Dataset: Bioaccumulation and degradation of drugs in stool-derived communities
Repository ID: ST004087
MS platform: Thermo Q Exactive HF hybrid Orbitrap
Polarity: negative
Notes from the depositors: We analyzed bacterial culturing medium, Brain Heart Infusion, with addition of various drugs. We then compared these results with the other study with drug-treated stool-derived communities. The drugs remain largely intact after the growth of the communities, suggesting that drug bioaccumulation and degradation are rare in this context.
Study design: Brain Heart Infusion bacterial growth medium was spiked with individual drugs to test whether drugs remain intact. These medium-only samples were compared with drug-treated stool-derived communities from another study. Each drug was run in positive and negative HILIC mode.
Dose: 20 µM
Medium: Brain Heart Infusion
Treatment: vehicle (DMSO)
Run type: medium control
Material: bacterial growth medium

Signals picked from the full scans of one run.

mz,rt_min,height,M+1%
140.071,0.65,1.5e5,-
334.126,0.65,1.4e5,-
320.146,0.66,1.2e6,17
189.858,0.66,1.2e6,-
366.152,0.66,3.4e5,-
352.009,0.66,2.2e5,-
167.931,0.66,2.1e5,-
191.855,0.66,2.0e5,-
404.105,0.66,1.7e5,-
145.050,0.66,9.6e5,-
170.884,0.66,2.8e5,-
265.847,0.66,1.3e5,-
204.932,0.66,1.3e5,-
131.034,0.67,1.3e6,-
168.886,0.67,8.3e5,-
290.869,0.67,6.3e5,-
245.895,0.67,3.3e5,-
240.902,0.67,2.0e5,-
195.935,0.68,6.4e5,-
224.909,0.68,5.2e5,-
212.884,0.68,5.1e5,-
207.918,0.68,5.0e5,-
320.110,0.68,4.2e5,-
306.131,0.68,4.1e5,-
122.893,0.68,3.0e5,-
263.850,0.68,3.0e5,-
103.919,0.68,3.0e5,-
186.897,0.68,3.0e5,-
213.916,0.68,2.5e5,-
292.896,0.68,2.2e5,-
257.819,0.68,1.9e5,-
184.007,0.68,1.9e5,-
255.822,0.68,1.9e5,-
141.055,0.68,1.8e5,-
368.147,0.68,1.8e5,-
364.173,0.68,1.6e5,-
60.475,0.68,1.4e5,-
171.029,0.68,1.3e5,-
195.906,0.68,1.4e6,-
248.922,0.68,1.0e6,-
114.055,0.68,9.8e5,-
239.904,0.68,9.7e5,-
264.088,0.68,5.8e5,-
102.985,0.68,5.6e5,-
121.076,0.68,2.7e5,-
163.928,0.68,1.8e5,-
308.966,0.68,1.4e5,-
431.215,0.68,1.4e5,-
110.979,0.68,1.4e5,-
195.953,0.69,2.8e5,-
208.856,0.69,2.0e5,-
140.017,0.69,1.6e5,-
63.992,0.69,1.6e5,-
60.474,0.69,1.3e5,-
337.956,0.69,1.3e5,-
124.040,0.70,1.3e6,8
239.067,0.70,1.2e6,-
149.027,0.70,9.4e5,-
337.993,0.70,3.7e5,-
153.019,0.70,3.4e5,-
349.116,0.70,3.0e5,-
162.939,0.70,2.7e5,-
231.943,0.70,1.6e5,-
249.922,0.70,1.4e5,-
232.028,0.70,3.8e5,-
388.136,0.70,2.2e5,-
351.918,0.70,1.9e5,-
590.247,0.70,1.5e5,-
316.102,0.70,1.5e5,-
149.912,0.70,1.4e5,-
168.041,0.71,5.9e5,-
112.962,0.71,3.8e5,-
227.140,0.71,2.3e5,-
278.068,0.71,2.1e5,-
362.157,0.71,2.0e5,-
385.993,0.71,2.0e5,-
243.060,0.71,1.9e5,-
253.047,0.71,1.9e5,-
222.830,0.71,1.4e5,-
448.184,0.71,1.3e5,-
101.024,0.72,1.3e6,-
265.104,0.72,9.3e5,9
375.189,0.72,7.3e5,27
175.061,0.72,6.4e5,-
190.050,0.72,5.9e5,-
221.078,0.72,4.5e5,-
269.078,0.72,3.5e5,-
255.062,0.72,2.8e5,-
126.055,0.72,2.5e5,-
171.946,0.72,2.4e5,-
290.009,0.72,2.1e5,-
207.062,0.72,2.1e5,-
352.118,0.72,2.0e5,-
299.088,0.72,1.5e5,-
349.902,0.72,1.4e5,-
272.076,0.72,1.3e5,-
188.949,0.73,1.0e6,-
128.017,0.73,7.7e5,-
157.011,0.73,4.7e5,-
186.045,0.73,4.3e5,-
411.131,0.73,3.4e5,35
405.199,0.73,2.9e5,-
232.975,0.73,2.4e5,-
111.008,0.73,2.2e5,-
256.065,0.73,2.1e5,-
102.055,0.73,2.1e5,-
100.076,0.73,1.9e5,-
417.200,0.73,1.6e5,-
343.126,0.73,1.6e5,-
174.002,0.73,1.5e5,-
306.094,0.73,1.5e5,-
201.038,0.73,1.3e5,-
125.035,0.73,5.4e5,-
292.115,0.73,4.2e5,-
320.074,0.73,3.1e5,-
144.959,0.73,2.9e5,-
190.017,0.73,2.7e5,-
179.001,0.73,2.3e5,-
254.013,0.73,1.8e5,-
360.142,0.73,1.6e5,-
195.086,0.73,1.4e5,-
218.013,0.74,1.1e6,-
180.066,0.74,1.0e6,-
216.056,0.74,7.2e5,-
87.008,0.74,6.1e5,-
209.066,0.74,5.4e5,-
332.125,0.74,3.1e5,-
112.040,0.74,2.8e5,-
191.013,0.74,2.1e5,-
280.130,0.74,2.0e5,-
91.054,0.74,2.0e5,-
242.093,0.74,1.7e5,-
368.219,0.74,1.6e5,-
194.988,0.74,1.5e5,-
197.093,0.74,1.5e5,-
351.009,0.74,1.3e5,-
331.022,0.74,1.3e5,-
313.032,0.74,1.3e5,-
94.994,0.75,1.1e6,-
250.072,0.75,7.9e5,12
527.252,0.75,5.3e5,35
71.013,0.75,5.1e5,-
175.097,0.75,5.1e5,-
184.097,0.75,3.6e5,-
286.120,0.75,3.0e5,-
268.060,0.75,3.0e5,-
249.098,0.75,2.5e5,-
170.045,0.75,2.3e5,-
305.216,0.75,1.4e5,-
385.189,0.75,1.4e5,-
289.121,0.75,1.3e5,-
163.039,0.75,1.5e6,12
155.011,0.75,3.8e5,-
159.007,0.75,2.3e5,-
277.184,0.75,2.3e5,-
267.070,0.75,1.4e5,-
119.034,0.76,1.3e6,-
246.067,0.76,6.2e5,-
183.071,0.76,5.3e5,-
303.125,0.76,4.0e5,-
152.035,0.76,3.0e5,-
269.151,0.76,2.6e5,-
342.172,0.76,2.3e5,-
162.838,0.76,1.9e5,-
223.009,0.76,1.5e5,-
183.065,0.76,1.4e5,-
199.109,0.76,1.3e5,-
250.108,0.77,8.7e5,14
245.093,0.77,6.0e5,-
290.034,0.77,4.2e5,-
243.099,0.77,3.6e5,-
147.026,0.77,3.6e5,-
289.141,0.77,2.2e5,-
317.078,0.77,1.8e5,-
145.031,0.77,1.6e5,-
291.200,0.77,1.5e5,-
111.019,0.78,1.3e6,-
87.044,0.78,7.9e5,-
216.930,0.78,3.7e5,-
303.083,0.78,3.2e5,-
386.198,0.78,1.9e5,-
315.156,0.78,1.7e5,-
253.002,0.78,1.2e6,-
411.103,0.78,4.2e5,-
173.056,0.78,2.8e5,-
127.000,0.79,3.8e5,-
496.283,0.79,3.2e5,-
358.168,0.79,3.2e5,-
132.867,0.79,1.8e5,-
283.021,0.79,1.3e5,-
376.156,0.80,9.3e5,28
389.154,0.80,7.8e5,17
329.013,0.80,6.1e5,-
255.135,0.80,6.0e5,-
201.088,0.80,5.7e5,-
317.125,0.80,3.2e5,-
240.088,0.80,2.6e5,-
370.016,0.80,2.4e5,-
229.083,0.80,1.8e5,-
354.081,0.80,1.6e5,-
